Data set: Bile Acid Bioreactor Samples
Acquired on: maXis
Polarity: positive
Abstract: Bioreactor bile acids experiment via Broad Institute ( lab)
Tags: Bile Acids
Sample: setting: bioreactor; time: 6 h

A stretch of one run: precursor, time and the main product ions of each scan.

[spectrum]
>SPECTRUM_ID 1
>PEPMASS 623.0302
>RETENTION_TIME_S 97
m/z	Abund (%)
540.0058	100
623.0323	85
477.9898	38
558.0162	34
393.9707	21
475.9936	20
455.9889	19
413.9783	16
415.9740	14
541.0100	13
331.9550	9
351.9600	7
457.9854	6
289.9422	6
353.9539	5
291.9377	5
478.9812	5
352.9437	4

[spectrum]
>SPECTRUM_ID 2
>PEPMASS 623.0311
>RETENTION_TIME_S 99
m/z	Abund (%)
623.0311	100
540.0043	94
477.9886	40
558.0170	26
475.9948	17
393.9698	17
455.9879	16
415.9719	13
331.9537	12
413.9772	11
541.0092	10
395.9696	7
457.9827	6
351.9601	5
353.9552	5
291.9398	5
559.0244	5
478.9897	4

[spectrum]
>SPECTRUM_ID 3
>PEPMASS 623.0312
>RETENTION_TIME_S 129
m/z	Abund (%)
540.0044	100
623.0284	98
477.9886	40
558.0153	32
393.9699	21
475.9912	19
455.9884	18
415.9707	14
413.9763	12
331.9528	11
351.9589	10
541.0051	10
457.9844	7
353.9547	6
478.9893	5
289.9424	5
559.0189	5
291.9370	4

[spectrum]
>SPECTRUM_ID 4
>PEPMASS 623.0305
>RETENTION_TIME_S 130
m/z	Abund (%)
540.0049	100
623.0292	91
477.9879	40
558.0158	30
393.9686	20
475.9948	18
455.9868	17
415.9726	14
541.0060	14
331.9524	11
413.9762	10
351.9607	8
457.9816	6
289.9411	5
373.9622	5
353.9541	4
291.9388	4
290.9269	4

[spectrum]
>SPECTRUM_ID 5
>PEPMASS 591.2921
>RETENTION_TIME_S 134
m/z	Abund (%)
332.1458	100
185.0907	20
591.2924	20
110.0742	17
223.1547	17
333.1473	16
235.0861	15
251.1570	12
379.2050	11
219.0794	11
157.0956	11
129.1019	11
361.2051	10
284.1282	10
229.1178	7
463.1472	7
111.0693	7
187.1115	7

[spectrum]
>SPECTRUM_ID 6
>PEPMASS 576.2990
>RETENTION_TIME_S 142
m/z	Abund (%)
314.1704	100
217.1233	22
315.1724	21
331.1618	16
266.1250	13
245.1325	12
573.3189	12
428.2150	9
155.0933	8
363.1848	8
195.1140	6
203.1008	6
429.2170	5
110.0688	5
364.1900	4
259.1408	4
235.1293	4
308.2006	4

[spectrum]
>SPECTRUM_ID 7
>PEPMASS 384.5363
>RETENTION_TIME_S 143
m/z	Abund (%)
266.1249	100
110.0703	85
183.1494	49
155.0932	48
217.1190	45
363.1773	37
286.1751	35
249.0974	32
235.1167	30
101.0697	28
211.1453	25
199.1080	20
296.1590	19
259.1355	18
267.1279	15
189.1271	12
84.0434	11
207.1258	11

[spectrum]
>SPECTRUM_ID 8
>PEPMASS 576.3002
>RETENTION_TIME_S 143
m/z	Abund (%)
314.1710	100
217.1194	26
266.1252	18
315.1747	18
363.1756	11
576.2967	9
573.3148	8
155.0917	7
235.1177	6
428.2151	5
419.7220	5
245.1277	4
195.1138	4
574.3136	4
331.1677	4
500.2361	3
267.1308	3
524.3096	3

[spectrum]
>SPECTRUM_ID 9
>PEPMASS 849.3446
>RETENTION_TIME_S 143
m/z	Abund (%)
229.1530	100
475.1628	29
245.0784	22
588.2537	19
262.1047	17
717.3143	16
358.1642	14
276.1214	13
849.3388	13
231.0965	12
716.3006	11
375.1875	11
242.1459	10
346.1273	10
698.2961	9
457.1611	9
244.0857	8
230.1586	8

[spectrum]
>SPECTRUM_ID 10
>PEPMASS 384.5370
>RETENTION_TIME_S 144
m/z	Abund (%)
110.0710	100
266.1245	79
155.0928	40
183.1486	40
235.1181	36
101.0704	31
363.1778	31
286.1771	25
217.1197	24
211.1432	23
84.0442	23
249.0975	17
259.1346	15
199.1090	14
169.1346	13
207.1230	13
197.1285	12
267.1278	12

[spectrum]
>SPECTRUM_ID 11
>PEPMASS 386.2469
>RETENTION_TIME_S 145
m/z	Abund (%)
110.0715	100
183.1495	91
266.1247	88
286.1769	63
211.1442	51
363.1761	50
217.1180	48
249.0999	37
155.0933	36
235.1206	35
197.1293	28
296.1598	21
101.0717	21
189.1217	20
315.1534	19
287.1774	18
84.0429	18
199.1078	18

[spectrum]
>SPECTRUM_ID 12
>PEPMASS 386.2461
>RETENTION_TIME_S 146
m/z	Abund (%)
110.0714	100
183.1497	38
155.0937	30
266.1240	24
249.0984	19
207.1250	14
181.0976	11
235.1198	10
345.1698	10
166.0589	9
189.1236	8
208.1134	8
286.1740	8
101.0727	8
267.1273	7
217.1193	7
191.0807	7
156.0942	7

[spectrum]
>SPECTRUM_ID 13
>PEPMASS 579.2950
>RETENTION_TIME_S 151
m/z	Abund (%)
217.1183	100
314.1698	38
218.1218	13
350.1390	12
226.1179	9
229.1550	9
577.2761	8
259.0793	7
332.1313	7
579.2916	6
376.1982	6
354.1749	6
231.1030	6
323.1823	5
266.1309	5
240.1318	5
493.1841	5
219.0769	4

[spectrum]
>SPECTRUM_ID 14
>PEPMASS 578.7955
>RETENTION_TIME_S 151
m/z	Abund (%)
217.1188	100
314.1717	39
578.8006	12
315.1783	11
218.1255	10
201.1223	10
332.1266	7
226.1156	7
229.1584	7
350.1336	6
245.1226	6
215.1376	6
244.1344	6
231.1076	5
148.0386	5
358.1671	5
280.1386	5
348.1843	5

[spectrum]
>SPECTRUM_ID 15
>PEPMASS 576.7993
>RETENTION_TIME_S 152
m/z	Abund (%)
217.1196	100
314.1706	33
226.1166	14
331.1642	13
245.1269	12
218.1234	10
350.1330	10
315.1810	9
337.1515	8
428.2117	7
429.2188	7
266.1255	7
342.1788	6
469.2008	5
235.1165	4
330.2041	4
576.7952	4
259.0923	4

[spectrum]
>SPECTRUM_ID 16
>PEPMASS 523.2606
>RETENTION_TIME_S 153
m/z	Abund (%)
217.1189	100
314.1698	94
110.0727	14
315.1751	13
281.1107	11
257.1081	9
244.1362	9
148.0623	8
218.1152	8
344.1768	8
199.0744	8
201.1215	7
182.0811	7
211.1443	7
490.2773	7
86.0931	6
270.1458	6
296.1648	6

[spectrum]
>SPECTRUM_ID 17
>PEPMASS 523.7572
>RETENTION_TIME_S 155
m/z	Abund (%)
314.1725	100
217.1175	99
315.1706	23
218.1241	14
244.1273	12
133.0634	10
245.1150	9
211.1411	8
245.0725	7
199.1039	6
341.2281	6
224.1088	6
130.1057	6
110.0723	5
86.0960	5
244.0989	5
227.1125	5
281.1191	5

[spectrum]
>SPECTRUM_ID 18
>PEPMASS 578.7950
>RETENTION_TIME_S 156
m/z	Abund (%)
217.1191	100
578.7964	17
218.1210	13
314.1689	8
226.1180	6
469.2087	5
337.1519	4
428.2132	4
576.2936	4
199.1060	3
330.2049	3
244.1300	3
243.1386	2
227.1242	2
84.0819	2
354.1782	2
195.1113	2
331.1705	2

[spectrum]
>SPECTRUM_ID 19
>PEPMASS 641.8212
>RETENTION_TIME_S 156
m/z	Abund (%)
314.1714	100
315.1733	19
217.1203	17
269.1048	12
397.1671	11
641.8308	5
363.1758	4
195.1101	4
398.1615	4
296.1614	3
524.3087	3
533.7617	3
244.1279	3
573.3056	3
266.1283	3
429.1454	3
166.0566	3
201.1194	3

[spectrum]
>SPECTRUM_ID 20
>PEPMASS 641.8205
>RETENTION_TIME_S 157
m/z	Abund (%)
314.1707	100
217.1200	27
269.1096	15
315.1765	10
397.1704	9
230.1134	6
631.2847	6
219.1235	6
333.1452	5
332.1502	5
203.1018	5
244.1280	4
524.3177	4
195.1131	3
235.1098	3
486.2318	3
495.2405	3
383.1716	3

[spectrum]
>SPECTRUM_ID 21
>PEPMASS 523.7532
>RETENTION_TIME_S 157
m/z	Abund (%)
217.1181	100
245.1129	20
314.1696	18
201.1235	16
218.1206	14
229.1192	12
244.1289	11
244.0921	9
129.1020	9
216.0977	8
246.1137	8
358.1592	6
231.0962	6
133.0604	6
259.0922	5
199.1088	5
315.1824	4
102.0531	4

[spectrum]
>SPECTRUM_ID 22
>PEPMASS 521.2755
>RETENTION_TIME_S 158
m/z	Abund (%)
217.1183	100
245.1133	54
201.1235	27
244.1302	18
229.1185	18
314.1741	16
199.1090	15
129.1029	14
218.1201	10
443.2126	9
244.0988	9
133.0623	7
130.1048	7
474.2190	7
358.1577	7
226.0849	6
195.1134	6
143.1178	5

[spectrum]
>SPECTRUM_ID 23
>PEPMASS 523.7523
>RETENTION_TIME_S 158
m/z	Abund (%)
217.1180	100
245.1127	18
229.1168	11
244.0929	11
133.0634	11
201.1232	10
218.1202	9
199.1068	7
129.1015	7
314.1715	7
244.1284	5
443.2133	4
474.2146	4
198.1264	3
227.1051	3
215.1376	3
219.1219	3
315.1720	3

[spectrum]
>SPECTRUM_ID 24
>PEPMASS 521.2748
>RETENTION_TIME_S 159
m/z	Abund (%)
217.1176	100
245.1117	42
201.1244	27
229.1209	17
129.1018	15
218.1208	13
199.1068	9
244.1279	9
244.0926	9
443.2117	8
314.1679	6
490.2874	6
133.0607	6
198.0912	6
129.0652	6
242.1855	5
226.1542	4
312.1615	4

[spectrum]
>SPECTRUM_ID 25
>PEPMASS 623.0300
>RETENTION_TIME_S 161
m/z	Abund (%)
540.0060	100
623.0313	96
477.9883	33
558.0167	33
475.9944	20
393.9707	18
455.9882	14
415.9706	14
541.0076	12
413.9748	10
331.9557	7
351.9630	6
457.9850	6
289.9440	4
353.9554	4

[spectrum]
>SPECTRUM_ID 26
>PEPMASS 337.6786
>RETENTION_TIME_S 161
m/z	Abund (%)
244.1291	100
143.1176	62
233.1290	52
147.0758	42
136.0746	38
227.1036	23
261.1225	18
130.0491	17
110.0719	17
245.1304	16
171.1106	11
234.1346	8
183.1509	8
138.0549	7
84.0425	6
95.0503	5
123.0605	5
147.1160	5

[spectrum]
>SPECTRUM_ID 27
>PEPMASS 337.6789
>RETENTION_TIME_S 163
m/z	Abund (%)
244.1283	100
233.1282	58
147.0765	56
143.1182	53
227.1026	32
130.0495	29
136.0760	29
261.1278	12
171.1115	11
245.1292	7
244.1652	6
115.0877	6
198.1236	5
148.0777	5
129.1009	5
137.0756	4
84.0434	4
234.1344	3

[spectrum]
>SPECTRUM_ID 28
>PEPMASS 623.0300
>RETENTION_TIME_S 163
m/z	Abund (%)
540.0057	100
623.0312	89
477.9897	40
558.0154	33
475.9944	18
455.9897	16
541.0080	15
393.9699	15
415.9705	14
413.9811	13
331.9554	11
289.9424	7
351.9622	7
559.0203	6
478.9909	5
457.9838	5
269.9384	5
353.9556	5

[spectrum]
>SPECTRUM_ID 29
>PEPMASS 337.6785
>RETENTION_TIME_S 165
m/z	Abund (%)
244.1292	100
147.0763	55
143.1178	47
233.1288	45
130.0499	29
227.1027	23
136.0757	17
261.1234	16
245.1310	15
171.1119	7
234.1303	7
144.1203	4
115.0863	4
84.0448	4
226.1207	3
148.0773	3
235.1380	2
131.0545	2

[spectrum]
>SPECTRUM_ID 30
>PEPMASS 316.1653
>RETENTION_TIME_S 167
m/z	Abund (%)
272.1357	100
129.1023	28
200.1518	22
183.1236	18
213.0871	17
273.1388	14
240.1362	10
120.0812	9
195.0781	9
255.1106	9
222.1242	9
112.0859	8
229.1528	7
157.1101	7
130.0501	7
227.1096	6
104.0551	6
186.1284	6

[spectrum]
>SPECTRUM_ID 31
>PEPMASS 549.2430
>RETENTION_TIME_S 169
m/z	Abund (%)
244.1289	100
229.1552	68
211.1446	23
369.1397	14
241.0828	12
183.1477	9
230.1590	8
310.2128	7
547.2519	6
215.1387	6
316.1843	6
258.1071	6
147.0774	5
244.0954	5
484.1709	5
483.1806	5
355.1301	4
343.2002	4

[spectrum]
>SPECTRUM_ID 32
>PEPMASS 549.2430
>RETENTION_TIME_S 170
m/z	Abund (%)
244.1290	100
229.1546	50
211.1441	16
369.1399	10
183.1507	10
241.0807	8
244.0948	7
147.0763	6
258.1105	5
213.0879	5
230.1597	5
310.2147	4
101.0701	4
483.1820	4
343.2001	4
261.1227	3
501.1980	3
243.1096	3

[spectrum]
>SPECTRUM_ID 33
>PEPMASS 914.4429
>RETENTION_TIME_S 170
m/z	Abund (%)
914.4419	100
698.3335	37
699.3365	17
585.2469	8
586.2484	7
355.1587	6
680.3276	6
230.1145	6
468.2440	5
217.1204	5
553.3288	5
438.1998	4
700.3568	4
698.2724	4
567.2377	4
554.3519	3
670.3372	3
244.1251	3

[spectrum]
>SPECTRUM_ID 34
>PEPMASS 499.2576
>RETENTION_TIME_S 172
m/z	Abund (%)
314.1718	100
217.1179	91
474.2113	71
346.1526	21
296.1602	21
363.1785	19
446.2154	15
475.2131	14
315.1754	10
266.1226	10
199.1091	8
218.1227	7
347.1530	6
191.0821	5
110.0707	5
476.2604	5
195.1162	4
297.1650	4

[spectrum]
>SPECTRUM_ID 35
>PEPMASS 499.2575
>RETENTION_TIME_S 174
m/z	Abund (%)
314.1718	100
217.1188	92
474.2109	70
346.1523	20
363.1802	19
446.2128	17
475.2127	16
315.1751	16
266.1249	13
199.1066	11
296.1634	9
218.1200	8
110.0712	7
328.6791	7
195.1136	6
347.1529	5
155.0924	5
476.2209	4

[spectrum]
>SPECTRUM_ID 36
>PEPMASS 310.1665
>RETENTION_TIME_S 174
m/z	Abund (%)
244.1657	100
147.1143	46
217.1324	42
129.1026	31
226.1565	22
120.0810	22
130.0862	18
245.1659	16
245.1269	13
104.0535	12
300.1727	8
101.1071	8
218.1369	7
227.1391	6
209.1261	5
227.1609	5
246.1719	5
86.0987	3

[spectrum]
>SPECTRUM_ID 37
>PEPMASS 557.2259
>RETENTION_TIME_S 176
m/z	Abund (%)
245.1142	100
173.1270	21
244.1312	14
283.1420	14
246.1159	12
201.1234	12
230.1160	11
213.1258	10
136.0799	9
316.1718	8
215.1394	6
554.3073	6
129.1017	6
310.0941	6
247.0709	5
211.1389	5
134.0971	5
229.1548	5

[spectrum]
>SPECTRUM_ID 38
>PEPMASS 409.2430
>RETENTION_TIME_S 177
m/z	Abund (%)
139.1226	100
153.1029	38
215.1385	21
167.1173	20
216.1218	15
83.0599	15
212.1264	13
217.1173	13
183.1475	13
195.1172	13
110.0707	12
140.1236	11
244.1296	11
298.1718	10
159.0759	10
169.1380	10
180.0978	9
184.1528	9

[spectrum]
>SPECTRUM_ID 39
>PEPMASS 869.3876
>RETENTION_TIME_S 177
m/z	Abund (%)
522.2194	100
635.3041	81
324.1550	80
671.3306	39
437.2361	30
230.1137	29
296.1600	25
348.1815	25
409.2462	22
494.2252	20
670.3354	20
607.3028	19
636.3069	18
523.2191	17
296.1229	17
393.1761	17
672.3282	16
574.2746	15

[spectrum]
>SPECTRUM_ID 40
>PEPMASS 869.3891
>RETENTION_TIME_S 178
m/z	Abund (%)
522.2188	100
324.1557	81
635.3047	62
671.3300	37
670.3428	36
523.2225	35
636.3104	26
230.1138	23
296.1612	22
409.2423	21
672.3346	20
296.1255	20
851.3844	19
494.2262	16
437.2380	16
325.1609	15
393.1767	15
347.1859	14

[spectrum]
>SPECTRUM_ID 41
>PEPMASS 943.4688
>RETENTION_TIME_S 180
m/z	Abund (%)
730.3611	100
943.4700	68
731.3643	32
397.2036	27
284.1243	20
732.3696	16
496.2780	15
709.3879	15
610.3240	13
497.2339	10
230.1139	10
625.3181	9
497.2841	6
398.2101	5
211.1394	5
214.1216	5
611.3218	5
838.4318	4

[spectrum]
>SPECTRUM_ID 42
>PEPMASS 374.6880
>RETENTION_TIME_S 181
m/z	Abund (%)
244.1660	100
167.0815	74
185.0915	47
217.1327	38
233.0958	23
147.1123	21
226.1553	17
129.1019	14
245.1697	14
104.0523	11
168.0831	8
130.0865	7
140.0716	7
245.1270	7
215.0821	6
227.1405	5
122.0610	5
218.1344	4

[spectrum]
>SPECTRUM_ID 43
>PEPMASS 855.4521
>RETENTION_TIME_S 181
m/z	Abund (%)
643.3324	100
230.1130	67
644.0084	65
642.3423	60
284.1241	59
397.2070	56
496.2797	50
369.2100	22
855.4500	22
186.1249	21
214.1181	20
644.3398	20
709.4022	17
398.2046	16
625.3153	14
497.2789	14
314.1715	13
244.1216	13

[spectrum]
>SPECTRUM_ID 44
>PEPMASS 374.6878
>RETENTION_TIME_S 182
m/z	Abund (%)
244.1658	100
167.0814	80
185.0923	41
217.1349	28
147.1117	25
233.0940	20
226.1558	16
245.1278	14
245.1676	12
130.0865	10
104.0530	9
129.1025	8
122.0601	7
102.0544	7
140.0695	6
186.0945	5
209.1301	5
215.0844	4

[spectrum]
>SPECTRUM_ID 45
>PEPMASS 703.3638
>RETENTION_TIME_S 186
m/z	Abund (%)
428.2124	100
331.1606	19
429.2142	14
279.1161	8
251.1218	7
229.1536	7
226.1167	6
326.1701	6
244.1285	6
230.1137	6
323.1698	5
197.1286	5
234.1088	5
314.1726	4
216.1020	4
441.2320	4
227.1069	3
376.1747	3

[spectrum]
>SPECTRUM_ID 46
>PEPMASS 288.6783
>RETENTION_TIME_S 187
m/z	Abund (%)
110.0712	100
178.1334	53
223.1575	46
251.1506	24
116.0688	15
224.1609	8
183.1555	7
179.1314	5
138.0665	5
206.1358	4
218.1395	4
184.0707	3
173.1287	3
82.0481	3
125.0670	3
122.0777	3
101.0761	3
192.0768	3

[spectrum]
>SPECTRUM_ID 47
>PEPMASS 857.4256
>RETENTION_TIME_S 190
m/z	Abund (%)
643.3265	100
397.2070	41
284.1215	29
644.3314	28
857.4237	18
230.1134	17
496.2765	15
610.3176	10
710.3687	9
369.2128	8
611.2970	8
285.1255	7
642.3450	6
645.3300	6
497.2759	5
625.3191	5
244.1301	5
512.2282	5

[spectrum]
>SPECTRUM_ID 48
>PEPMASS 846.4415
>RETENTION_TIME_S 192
m/z	Abund (%)
230.1129	100
563.3110	30
329.1808	17
533.2977	17
464.2340	14
229.1568	14
599.3315	14
500.2588	13
828.4322	12
351.1510	11
846.4445	11
212.0980	9
356.2140	8
564.3069	8
843.4310	8
576.3576	8
314.1731	7
774.3992	7

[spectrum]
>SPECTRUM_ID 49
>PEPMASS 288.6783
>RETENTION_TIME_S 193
m/z	Abund (%)
110.0713	100
223.1553	45
178.1339	42
116.0710	23
251.1490	22
206.1292	9
224.1590	8
179.1367	6
138.0656	4
95.0598	4
111.0729	4
252.1525	3
86.0972	3
181.1094	2
93.0434	2
234.1266	2

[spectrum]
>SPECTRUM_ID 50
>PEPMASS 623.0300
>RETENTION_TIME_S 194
m/z	Abund (%)
623.0316	100
540.0068	75
477.9895	27
558.0182	24
393.9701	16
455.9883	12
475.9922	12
413.9747	9
541.0056	9
415.9737	9
331.9543	6
351.9600	6
478.9860	4
290.9284	4
457.9852	4
333.9485	4

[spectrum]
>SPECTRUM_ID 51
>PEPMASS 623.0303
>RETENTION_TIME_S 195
m/z	Abund (%)
623.0309	100
540.0059	89
477.9898	38
558.0154	24
393.9721	22
475.9896	20
455.9864	19
413.9767	12
415.9724	12
541.0027	11
331.9563	9
110.0703	6
351.9598	5
457.9846	5
395.9678	5
478.9877	5
329.9565	5
559.0199	4

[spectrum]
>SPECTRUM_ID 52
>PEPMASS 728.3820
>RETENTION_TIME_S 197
m/z	Abund (%)
245.1143	100
514.2882	69
284.1256	44
397.2097	37
217.1327	23
230.1146	22
358.2067	16
244.1295	14
489.2351	12
486.2672	12
242.1458	11
285.1261	11
472.2471	10
171.1118	10
286.1760	10
375.2371	9
212.1058	9
211.1417	9

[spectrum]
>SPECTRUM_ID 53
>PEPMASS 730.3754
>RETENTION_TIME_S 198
m/z	Abund (%)
245.1139	100
514.2873	87
284.1239	66
397.2080	48
244.1301	43
230.1128	41
489.2374	41
217.1345	37
486.2694	37
316.1489	35
358.2092	35
730.3819	26
515.2903	25
560.2693	23
246.1200	21
339.2053	21
186.1238	20
415.2245	20

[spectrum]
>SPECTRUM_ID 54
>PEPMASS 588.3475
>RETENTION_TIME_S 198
m/z	Abund (%)
133.0865	100
263.1452	63
183.1477	63
211.1445	62
169.1320	50
177.1126	47
326.1698	36
89.0608	35
197.1261	33
229.1541	32
209.0923	29
166.0855	26
264.1469	25
326.2031	20
129.0979	18
212.1477	15
284.1227	13
136.0750	13

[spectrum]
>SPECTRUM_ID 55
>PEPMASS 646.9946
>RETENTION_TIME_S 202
m/z	Abund (%)
428.2135	100
230.1114	71
645.3271	37
331.1624	29
644.3007	24
323.1701	23
340.1332	19
429.2133	19
425.2220	14
231.1164	14
644.0115	13
266.1213	12
212.1401	12
332.1660	12
120.0805	11
284.1384	11
399.1647	10
217.1232	10

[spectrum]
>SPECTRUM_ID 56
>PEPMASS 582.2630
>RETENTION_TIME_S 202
m/z	Abund (%)
230.1123	100
186.1246	28
197.1281	22
215.1408	19
229.1544	13
213.0890	12
217.0836	11
231.1120	9
185.0909	9
86.0934	9
272.1564	8
534.2057	8
227.1024	7
244.1271	6
536.2496	6
385.2388	6
141.1037	5
169.1323	5

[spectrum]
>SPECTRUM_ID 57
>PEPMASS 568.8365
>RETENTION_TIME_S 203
m/z	Abund (%)
230.1133	100
231.1165	12
468.2438	7
213.0869	6
339.2029	4
226.1191	4
329.1809	3
129.1026	3
469.2491	2

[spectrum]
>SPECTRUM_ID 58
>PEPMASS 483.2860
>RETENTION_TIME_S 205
m/z	Abund (%)
215.1391	100
211.1457	16
216.1435	16
183.1483	15
230.1153	6
308.1955	6
409.2417	5
116.0681	5
86.0975	4
312.1869	4
195.1174	4
229.1529	4
98.0619	3
199.1077	3
130.0474	3
213.0866	3
316.1886	3
380.2024	3

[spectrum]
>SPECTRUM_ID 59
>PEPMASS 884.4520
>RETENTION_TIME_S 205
m/z	Abund (%)
884.4515	100
230.1109	22
710.3539	16
516.2825	16
597.2583	12
229.0950	12
342.1801	12
517.2845	10
244.1298	9
472.2469	9
376.2227	7
203.0995	7
425.2221	7
300.1264	6
369.1857	6
211.1401	5
734.8533	5
215.1412	5

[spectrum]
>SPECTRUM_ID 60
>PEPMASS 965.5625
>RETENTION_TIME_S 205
m/z	Abund (%)
965.5577	100
230.1120	18
751.4335	17
428.2170	14
752.4232	14
527.2716	12
245.1243	11
650.3865	10
211.1437	9
244.1283	9
326.2072	8
234.1051	8
838.4037	8
183.1489	8
852.4813	7
215.1412	7
808.4958	7
212.1504	7

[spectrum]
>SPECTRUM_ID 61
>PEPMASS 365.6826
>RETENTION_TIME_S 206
m/z	Abund (%)
244.1653	100
167.0820	92
217.1333	43
147.1132	36
226.1555	18
130.0862	16
129.1024	13
168.0860	11
120.0795	11
245.1688	10
215.0847	9
245.1314	8
104.0525	7
227.1366	7
209.1284	4
218.1397	4
195.0732	4
116.0708	4

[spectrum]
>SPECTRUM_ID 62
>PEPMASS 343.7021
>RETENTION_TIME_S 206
m/z	Abund (%)
214.1305	100
229.1548	60
197.1041	36
169.1090	31
112.0863	19
186.1337	19
311.1826	18
155.0814	16
157.1081	14
217.1329	14
215.1328	11
120.0815	8
183.1524	8
310.1955	7
116.0731	7
154.0964	7
230.1620	7
274.1576	5

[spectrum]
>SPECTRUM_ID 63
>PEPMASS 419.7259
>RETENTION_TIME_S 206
m/z	Abund (%)
230.1124	100
155.0813	43
183.1485	36
337.2229	35
217.1342	31
252.1329	26
245.1279	24
365.2180	22
213.0873	17
399.2049	17
240.1707	13
133.0587	9
338.2255	8
285.1933	6
253.1349	6
184.1528	6
371.2077	6
302.1505	5

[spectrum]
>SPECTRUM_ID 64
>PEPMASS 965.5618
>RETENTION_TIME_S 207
m/z	Abund (%)
965.5665	100
650.3866	15
230.1144	14
730.3579	13
751.4506	12
752.4390	9
428.2074	9
643.3329	8
183.1485	8
211.1453	8
331.1587	8
522.2469	7
644.3579	5
421.2806	5
752.3230	5
641.4177	5
707.4359	5
439.2920	5

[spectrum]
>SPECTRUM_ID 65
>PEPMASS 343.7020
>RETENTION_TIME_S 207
m/z	Abund (%)
214.1304	100
169.1069	47
229.1546	44
197.1047	39
157.1075	24
186.1359	23
311.1823	23
155.0823	20
112.0866	19
217.1348	19
127.0846	15
215.1370	13
154.0981	9
120.0820	8
142.0958	8
140.0822	7
113.0728	6
172.1065	6

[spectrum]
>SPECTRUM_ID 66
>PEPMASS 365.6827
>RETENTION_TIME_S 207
m/z	Abund (%)
244.1664	100
167.0814	99
217.1343	42
147.1138	35
226.1545	20
245.1720	13
245.1284	13
168.0846	12
129.1018	11
238.1302	10
215.0844	9
130.0843	8
200.1159	7
104.0518	6
229.1562	6
84.0786	6
221.1021	6
218.1349	6

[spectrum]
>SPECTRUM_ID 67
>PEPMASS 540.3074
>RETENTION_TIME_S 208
m/z	Abund (%)
215.1390	100
200.1389	63
228.1341	16
308.1964	10
216.1434	10
201.1427	8
183.1135	7
316.1856	6
155.1196	6
537.3051	5
409.2432	5
391.2340	4
86.0960	3
519.2914	3
141.1024	3
229.1360	3
126.0923	2
538.3062	2

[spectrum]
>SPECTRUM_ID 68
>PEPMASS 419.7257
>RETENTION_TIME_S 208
m/z	Abund (%)
230.1135	100
155.0816	72
217.1342	57
183.1490	55
337.2236	52
213.0869	44
252.1370	29
231.1169	24
245.1284	24
399.2000	23
365.2242	23
240.1684	16
120.0818	10
241.1712	10
338.2301	9
138.1306	8
156.0819	8
211.1447	8

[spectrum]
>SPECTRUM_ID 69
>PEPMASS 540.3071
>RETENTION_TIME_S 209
m/z	Abund (%)
215.1389	100
200.1396	70
228.1345	15
216.1429	10
183.1123	9
201.1422	8
308.1979	8
316.1887	7
537.3016	7
409.2455	6
155.1177	5
325.1904	3
86.0953	3
195.1138	3
141.1010	3
391.2338	3
230.1143	3
426.2675	3

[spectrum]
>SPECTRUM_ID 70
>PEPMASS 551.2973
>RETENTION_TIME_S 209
m/z	Abund (%)
326.2072	100
200.1396	57
215.1381	32
229.1542	16
228.1326	13
183.1120	13
327.2078	8
201.1253	8
201.1441	7
186.1259	7
437.7342	6
537.2988	6
230.1116	5
316.1823	5
308.1969	5
284.1237	4
155.1203	4
438.2338	4

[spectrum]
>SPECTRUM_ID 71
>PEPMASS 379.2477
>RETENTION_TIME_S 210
m/z	Abund (%)
133.0848	100
177.1144	55
229.1545	46
230.1573	33
89.0625	15
201.1239	15
80.0520	13
134.0903	12
120.0794	11
255.1730	11
221.1320	10
160.0619	10
199.0909	9
251.0800	9
231.1637	9
183.1537	8
212.0339	8
130.0659	8

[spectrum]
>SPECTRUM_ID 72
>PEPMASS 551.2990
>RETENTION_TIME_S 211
m/z	Abund (%)
326.2059	100
200.1392	51
215.1390	29
247.1117	17
229.1524	15
228.1321	9
201.1234	9
325.1869	9
327.2142	9
229.1175	6
438.2363	5
186.1186	5
230.1189	5
173.1299	5
437.7391	5
214.1216	4
183.1159	4
316.1810	4

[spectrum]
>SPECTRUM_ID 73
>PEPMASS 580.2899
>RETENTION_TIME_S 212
m/z	Abund (%)
186.1249	100
214.1179	31
245.1133	22
244.1320	20
169.0940	19
116.0746	17
230.1069	16
246.1264	15
369.2170	15
187.1106	15
201.1264	13
84.0817	13
171.1431	12
228.1404	11
312.1497	10
326.2106	10
191.0502	9
229.1095	9

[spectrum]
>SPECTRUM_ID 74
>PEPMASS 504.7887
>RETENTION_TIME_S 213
m/z	Abund (%)
230.1130	100
226.1176	18
213.0868	15
468.2446	14
325.1874	11
231.1161	10
215.1396	10
339.2034	9
169.1350	5
133.0592	4
101.0726	4
229.1551	3
469.2473	3
438.2685	3
197.1302	3
214.0907	3
410.2730	3
136.0722	3
